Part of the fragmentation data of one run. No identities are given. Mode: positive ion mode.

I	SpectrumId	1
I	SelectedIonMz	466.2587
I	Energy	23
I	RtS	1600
# m/z,rel_int
228.973,100
228.960,95
199.941,74
341.114,71
406.740,63
350.321,62
363.939,57
384.961,56

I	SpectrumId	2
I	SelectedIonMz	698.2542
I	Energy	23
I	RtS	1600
# m/z,rel_int
624.526,100
79.874,84
336.991,84
239.093,83
74.903,80

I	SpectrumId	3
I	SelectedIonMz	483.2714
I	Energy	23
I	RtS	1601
# m/z,rel_int
89.060,100
228.964,91
327.202,84
133.086,83
467.357,72
177.112,58
138.929,46
273.245,44
140.862,44
332.104,42
118.070,41
233.903,41
53.957,39

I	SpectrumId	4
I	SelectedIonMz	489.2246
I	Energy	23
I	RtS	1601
# m/z,rel_int
489.225,100
228.964,5
400.986,3
399.062,2
102.936,2
81.058,2
400.699,2
92.940,2
192.209,2

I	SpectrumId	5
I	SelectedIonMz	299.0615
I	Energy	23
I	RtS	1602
# m/z,rel_int
225.127,100
299.062,37
281.052,17
199.073,16
138.930,11
257.248,11
116.015,11
91.090,10

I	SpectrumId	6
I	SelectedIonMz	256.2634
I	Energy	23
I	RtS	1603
# m/z,rel_int
256.263,100

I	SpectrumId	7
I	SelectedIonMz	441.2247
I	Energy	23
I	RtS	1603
# m/z,rel_int
441.224,100
228.966,3
67.066,1
51.904,1
163.163,1
252.084,1

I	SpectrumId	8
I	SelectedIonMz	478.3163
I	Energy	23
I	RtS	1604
# m/z,rel_int
228.966,100
231.818,55
137.889,53
461.660,52
174.164,51
71.897,48
436.835,48
226.001,47
121.152,45
187.972,45
190.131,44

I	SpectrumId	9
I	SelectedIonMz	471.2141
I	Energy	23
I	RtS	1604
# m/z,rel_int
471.214,100
313.678,4
274.813,4
394.344,3

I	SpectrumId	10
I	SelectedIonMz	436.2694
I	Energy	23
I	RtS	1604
# m/z,rel_int
228.963,100
338.215,52
70.015,45

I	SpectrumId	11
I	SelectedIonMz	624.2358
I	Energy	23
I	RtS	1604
# m/z,rel_int
228.970,100
122.103,55
183.794,51
109.911,50
205.022,49

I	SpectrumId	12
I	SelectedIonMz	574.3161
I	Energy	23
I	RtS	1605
# m/z,rel_int
228.960,100
228.972,95
254.156,91
278.712,86
222.765,85
131.843,74

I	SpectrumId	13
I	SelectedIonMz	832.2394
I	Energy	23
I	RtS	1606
# m/z,rel_int
355.070,100
299.062,27
239.096,19
281.052,15
415.038,13
228.968,12
503.109,11
149.045,11
359.027,11
88.978,10
192.874,9
569.698,9
489.788,8
403.162,8
107.966,7

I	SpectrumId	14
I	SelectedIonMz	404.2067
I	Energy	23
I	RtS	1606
# m/z,rel_int
228.965,100
202.089,95
220.223,52
119.887,51
224.214,50
57.004,47
157.884,44
333.096,43
75.053,39

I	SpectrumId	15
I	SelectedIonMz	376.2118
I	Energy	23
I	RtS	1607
# m/z,rel_int
228.963,100
202.066,82
88.978,82
166.138,47
376.211,46
333.379,44
279.057,40
80.015,40
244.111,38
56.940,38
89.942,38
190.235,37
100.874,35
50.921,34

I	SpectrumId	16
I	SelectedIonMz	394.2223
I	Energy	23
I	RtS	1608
# m/z,rel_int
228.962,100
305.771,68
122.967,68
228.974,61
121.078,58
78.895,56
131.862,56
234.187,54

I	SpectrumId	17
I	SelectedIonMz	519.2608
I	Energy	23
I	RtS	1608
# m/z,rel_int
519.260,100
228.973,5
228.959,5
366.717,3
211.001,2
142.996,2
111.004,2
130.996,2
72.968,2
502.321,2
298.784,2
68.038,2

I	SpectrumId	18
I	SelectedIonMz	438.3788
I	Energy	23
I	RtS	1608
# m/z,rel_int
239.150,100
115.332,73
109.558,72
244.514,71
60.376,62

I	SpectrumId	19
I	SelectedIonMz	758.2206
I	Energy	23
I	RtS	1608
# m/z,rel_int
299.062,100
429.089,59
503.107,51
355.070,50
415.036,50
359.029,45
281.051,33
239.095,23
184.074,21
221.085,16
341.018,15
149.045,14
225.044,13
228.964,11
295.103,9
167.056,8
88.978,6
758.223,6

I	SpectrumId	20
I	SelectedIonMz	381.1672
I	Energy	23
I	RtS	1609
# m/z,rel_int
381.167,100
353.770,2
75.093,2
259.293,2
50.013,2
150.175,2

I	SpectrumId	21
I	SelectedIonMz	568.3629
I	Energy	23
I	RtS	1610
# m/z,rel_int
65.880,100
391.669,81
103.965,79
78.888,78

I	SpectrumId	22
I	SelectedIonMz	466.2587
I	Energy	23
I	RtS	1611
# m/z,rel_int
228.965,100
70.989,37
426.922,35
208.879,33
95.129,30

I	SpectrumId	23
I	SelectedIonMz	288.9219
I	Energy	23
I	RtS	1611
# m/z,rel_int
256.264,100
152.817,30
111.969,29

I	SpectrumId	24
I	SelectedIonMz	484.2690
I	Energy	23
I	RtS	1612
# m/z,rel_int
484.275,100
133.086,16
202.066,13
228.968,12
243.954,8
62.932,7
89.060,7
228.289,7
245.846,7
146.112,6

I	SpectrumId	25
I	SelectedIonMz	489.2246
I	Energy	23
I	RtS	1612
# m/z,rel_int
489.226,100
228.972,2
228.960,2
377.188,2
240.027,2
304.128,2
401.930,2
455.759,2
486.697,2
125.105,2
149.135,1

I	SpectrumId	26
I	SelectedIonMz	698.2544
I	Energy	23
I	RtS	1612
# m/z,rel_int
221.085,100
439.860,77
89.869,76
690.348,75
598.422,73
602.121,73
114.881,72
277.125,71
242.754,69

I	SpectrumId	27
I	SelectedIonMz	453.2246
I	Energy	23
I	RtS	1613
# m/z,rel_int
453.224,100
294.355,8
328.055,7
195.135,7
317.660,6
228.958,6
423.768,6
88.940,6
332.065,6
275.295,6

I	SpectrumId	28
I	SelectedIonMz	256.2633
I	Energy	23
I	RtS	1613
# m/z,rel_int
256.263,100
202.078,1

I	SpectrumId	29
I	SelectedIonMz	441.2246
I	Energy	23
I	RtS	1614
# m/z,rel_int
441.224,100
228.962,2
104.081,1
103.003,1
303.096,1
211.878,1
228.974,1
93.981,1
150.153,1

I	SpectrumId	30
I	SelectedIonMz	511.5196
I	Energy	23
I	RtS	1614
# m/z,rel_int
202.077,100
342.328,14
82.907,13
203.083,12
465.239,12
477.163,12

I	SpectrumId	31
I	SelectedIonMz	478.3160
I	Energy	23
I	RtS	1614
# m/z,rel_int
202.078,100
228.962,16
394.110,13
228.987,12
108.143,11
184.005,11

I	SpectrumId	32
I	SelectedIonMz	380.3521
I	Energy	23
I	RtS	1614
# m/z,rel_int
380.352,100
95.977,4
186.783,3
94.869,3
88.978,3
228.966,3

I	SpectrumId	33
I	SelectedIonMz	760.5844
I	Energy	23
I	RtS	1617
# m/z,rel_int
184.073,100
299.062,36
760.584,26
300.062,22
281.051,21
431.088,21
357.068,16
283.049,14
429.089,14
301.060,14
505.108,13
417.036,13
228.964,13
359.029,10
355.071,9
416.038,8
415.034,8
504.109,8

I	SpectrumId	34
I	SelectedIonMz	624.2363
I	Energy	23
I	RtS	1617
# m/z,rel_int
228.960,100
604.097,74
156.077,72
622.438,72

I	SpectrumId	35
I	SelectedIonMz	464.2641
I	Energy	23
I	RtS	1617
# m/z,rel_int
372.707,100
195.767,96
60.036,93
310.730,90

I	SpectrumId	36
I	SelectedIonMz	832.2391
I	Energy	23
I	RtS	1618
# m/z,rel_int
355.070,100
299.062,30
281.052,17
359.029,17
221.085,14
429.089,10
107.967,10
239.095,10
415.037,10
397.282,8
356.072,8
765.842,8
296.956,8
656.387,8
186.008,8

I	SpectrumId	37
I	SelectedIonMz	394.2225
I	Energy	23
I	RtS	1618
# m/z,rel_int
202.089,100
228.964,94
166.122,55
280.728,53
156.130,51
143.002,50
95.945,48
93.923,47

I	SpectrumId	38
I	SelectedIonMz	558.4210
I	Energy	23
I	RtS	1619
# m/z,rel_int
202.066,100
307.778,65
411.188,61
376.225,61
393.393,60
224.984,58
274.949,57
207.040,54
449.196,53

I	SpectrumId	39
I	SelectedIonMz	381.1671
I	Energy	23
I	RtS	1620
# m/z,rel_int
381.167,100
228.961,2
353.319,2
64.065,2
158.884,2
187.047,1
151.128,1
254.971,1
84.091,1

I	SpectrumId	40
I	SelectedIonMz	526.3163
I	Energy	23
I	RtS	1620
# m/z,rel_int
327.201,100
273.849,66
89.060,64
375.198,56
173.873,55
325.023,54
318.997,54
73.927,53
137.009,52
416.765,51
289.183,50

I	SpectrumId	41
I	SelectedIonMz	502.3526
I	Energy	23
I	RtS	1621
# m/z,rel_int
299.061,100
281.051,51
354.139,44
228.964,38
477.974,37
88.978,37
419.934,34
140.955,32
187.113,32

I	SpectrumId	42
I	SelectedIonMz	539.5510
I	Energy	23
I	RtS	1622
# m/z,rel_int
228.961,100
202.089,74
271.036,45
314.787,44
161.877,43
228.974,42
339.971,40
260.053,40
87.040,39

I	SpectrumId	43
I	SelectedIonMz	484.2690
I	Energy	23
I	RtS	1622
# m/z,rel_int
484.274,100
202.089,17
228.961,12
467.357,10
228.974,9
249.235,8
428.289,8
182.816,8
86.118,8
273.243,8
324.377,7
171.886,7
119.023,7
100.045,7
161.093,7

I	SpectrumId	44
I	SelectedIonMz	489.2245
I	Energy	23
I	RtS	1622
# m/z,rel_int
489.226,100
471.406,3
228.967,2
221.072,2
393.410,1
64.043,1
87.878,1

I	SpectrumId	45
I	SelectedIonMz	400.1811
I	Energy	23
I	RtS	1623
# m/z,rel_int
400.181,100
116.107,8
381.356,7
134.117,6
228.963,5
135.121,5
73.950,3
188.953,2
191.904,2
76.004,2
62.946,2

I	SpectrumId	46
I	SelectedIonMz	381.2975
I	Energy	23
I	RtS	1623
# m/z,rel_int
381.298,100
228.966,5
219.937,4
258.841,4
376.187,3

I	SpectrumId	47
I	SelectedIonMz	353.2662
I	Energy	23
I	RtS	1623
# m/z,rel_int
353.266,100
228.959,3
194.760,2
265.765,1

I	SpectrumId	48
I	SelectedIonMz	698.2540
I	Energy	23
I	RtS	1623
# m/z,rel_int
221.085,100
228.970,91
239.095,82
329.967,75
295.104,75
633.585,59

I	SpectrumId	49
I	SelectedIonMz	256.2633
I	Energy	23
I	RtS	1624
# m/z,rel_int
256.263,100

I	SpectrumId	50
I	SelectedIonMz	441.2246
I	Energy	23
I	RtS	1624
# m/z,rel_int
441.224,100
371.928,1
228.962,1
357.247,1
203.097,1
244.149,1
129.911,1
287.869,1
243.077,1

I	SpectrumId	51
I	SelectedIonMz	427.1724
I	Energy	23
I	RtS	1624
# m/z,rel_int
427.173,100
371.223,21
228.972,8
228.960,7
79.969,5
217.842,5
94.862,5
310.139,5
166.984,5
127.045,4

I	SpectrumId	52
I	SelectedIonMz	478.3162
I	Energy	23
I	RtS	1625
# m/z,rel_int
228.970,100
450.789,83
374.200,73
461.129,69

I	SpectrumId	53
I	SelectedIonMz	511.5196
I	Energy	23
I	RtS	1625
# m/z,rel_int
76.997,100
205.906,93
69.950,84
140.017,79

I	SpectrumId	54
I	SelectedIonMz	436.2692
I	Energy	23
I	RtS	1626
# m/z,rel_int
228.965,100
169.838,49
215.242,38
302.931,37
108.133,36
354.037,36
118.907,36
337.366,35

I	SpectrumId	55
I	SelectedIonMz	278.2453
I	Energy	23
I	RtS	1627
# m/z,rel_int
278.245,100
50.961,12
270.299,12

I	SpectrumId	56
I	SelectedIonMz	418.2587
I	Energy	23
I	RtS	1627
# m/z,rel_int
202.089,100
200.023,60
228.960,56
92.896,54
374.703,51
59.900,50
188.929,48

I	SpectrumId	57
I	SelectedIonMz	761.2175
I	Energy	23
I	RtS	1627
# m/z,rel_int
184.073,100
299.062,9
432.087,8
506.104,5
185.076,5
356.070,5
301.060,4
505.105,4
418.039,4
300.062,4
338.332,4
282.188,4
261.260,3
138.165,3

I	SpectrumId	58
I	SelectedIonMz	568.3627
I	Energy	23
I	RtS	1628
# m/z,rel_int
483.271,100
400.877,93
228.967,88
61.015,87
431.709,79
295.744,76
174.085,69

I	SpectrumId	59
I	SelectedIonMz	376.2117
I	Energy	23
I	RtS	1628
# m/z,rel_int
228.971,100
376.212,73
257.234,55
330.721,52
308.697,50
161.877,50
220.045,46
233.204,42

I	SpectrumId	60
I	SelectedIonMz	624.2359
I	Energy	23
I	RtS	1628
# m/z,rel_int
228.968,100
196.838,54
489.428,52
319.264,51
99.851,46
120.924,44

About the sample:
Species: Homo sapiens
Acquired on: Thermo Orbitrap Exploris 240
Preparation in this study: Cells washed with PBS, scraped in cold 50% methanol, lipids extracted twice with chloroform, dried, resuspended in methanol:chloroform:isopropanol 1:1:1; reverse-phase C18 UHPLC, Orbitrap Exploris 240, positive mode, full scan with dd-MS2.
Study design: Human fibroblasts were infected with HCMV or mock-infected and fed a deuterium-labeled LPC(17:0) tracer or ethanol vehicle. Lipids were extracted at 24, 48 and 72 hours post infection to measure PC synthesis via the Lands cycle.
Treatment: HCMV infection (TB40/E-GFP)
Material: cultured fibroblast cells
Strain: HFF-hTERT fibroblasts
Time: 48 hours post infection
Project: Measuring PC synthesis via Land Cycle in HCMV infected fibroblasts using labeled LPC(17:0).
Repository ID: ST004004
